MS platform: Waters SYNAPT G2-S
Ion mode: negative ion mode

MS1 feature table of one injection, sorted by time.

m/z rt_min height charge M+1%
363.128 2.80 2.1e3 - -
179.070 2.80 1.5e3 - -
187.097 2.88 9.7e4 - -
187.008 2.94 6.4e6 1 11
107.050 2.94 6.0e5 - -
350.087 2.94 3.9e4 - -
193.035 2.94 1.5e4 - -
369.082 2.94 4.8e3 - -
304.121 2.94 1.6e3 - -
173.082 2.99 4.1e3 - -
316.964 2.99 2.6e3 - -
359.134 3.07 1.2e4 1 22
203.002 3.07 1.0e4 - -
427.196 3.07 3.5e3 - -
145.062 3.13 2.5e4 - -
267.135 3.13 1.8e4 1 17
343.139 3.13 5.5e3 1 24
368.080 3.13 5.3e3 - -
397.111 3.13 4.0e3 - -
127.051 3.13 2.9e3 - -
159.103 3.13 2.6e3 - -
164.072 3.13 2.3e3 - -
402.146 3.13 2.1e3 - -
227.129 3.13 2.1e3 - -
403.196 3.13 2.0e3 - -
185.082 3.21 6.7e4 - -
207.064 3.21 3.1e4 - -
403.160 3.21 8.6e3 1 16
219.123 3.21 7.1e3 1 9
172.991 3.21 4.8e3 - -
263.103 3.21 4.7e3 1 20
165.056 3.21 3.5e3 - -
243.124 3.21 3.2e3 - -
443.155 3.21 2.7e3 - -
459.149 3.21 2.4e3 - -
171.103 3.21 2.2e3 - -
425.143 3.21 2.1e3 - -
241.108 3.21 1.7e3 - -
263.150 3.21 1.6e3 - -
372.111 3.27 2.8e4 - -
217.108 3.27 2.1e4 - -
375.128 3.27 1.1e4 1 18
199.098 3.27 6.5e3 - -
445.170 3.27 5.4e3 - -
349.150 3.27 4.1e3 - -
478.170 3.27 4.1e3 - -
439.159 3.27 3.7e3 - -
397.150 3.27 3.6e3 - -
497.237 3.27 2.7e3 - -
429.212 3.27 1.5e3 - -
212.002 3.35 1.8e4 1 13
321.155 3.35 1.5e4 - -
229.017 3.35 3.4e3 - -
429.136 3.35 2.4e3 - -
178.051 3.35 2.0e3 1 15
381.116 3.35 1.9e3 - -
267.135 3.41 3.0e4 - -
341.123 3.41 1.6e4 - -
211.061 3.41 5.4e3 - -
201.113 3.41 4.5e3 - -
335.122 3.41 2.5e3 - -
183.103 3.41 2.3e3 - -
287.149 3.41 2.0e3 - -
363.165 3.46 1.7e4 1 16
236.093 3.46 1.5e4 - -
167.071 3.46 3.0e3 - -
269.101 3.46 2.2e3 - -
285.133 3.46 2.2e3 - -
431.153 3.46 1.8e3 - -
449.201 3.54 1.3e4 1 20
393.064 3.54 6.8e3 - -
453.174 3.54 5.4e3 - -
459.149 3.54 5.4e3 - -
255.134 3.54 5.2e3 - -
471.184 3.54 4.1e3 1 20
273.043 3.54 3.6e3 - -
313.165 3.54 2.5e3 1 23
403.196 3.54 1.8e3 - -
370.094 3.54 1.7e3 - -
361.149 3.60 4.8e4 1 18
383.132 3.60 1.8e4 1 19
248.096 3.60 1.3e4 - -
443.154 3.60 1.8e3 - -
451.120 3.60 1.7e3 - -
197.082 3.68 1.9e4 - -
219.064 3.68 1.7e4 1 12
153.092 3.68 6.4e3 - -
245.139 3.68 5.7e3 - -
185.082 3.68 4.4e3 - -
207.064 3.68 3.7e3 - -
141.092 3.68 3.0e3 - -
267.122 3.68 2.8e3 - -
287.051 3.68 2.0e3 - -
217.048 3.68 1.8e3 - -
347.169 3.68 1.6e3 - -
387.201 3.74 5.3e3 1 23
335.023 3.74 1.8e3 - -
343.139 3.82 6.9e3 1 24
243.124 3.82 5.0e3 - -
385.148 3.82 2.6e3 - -
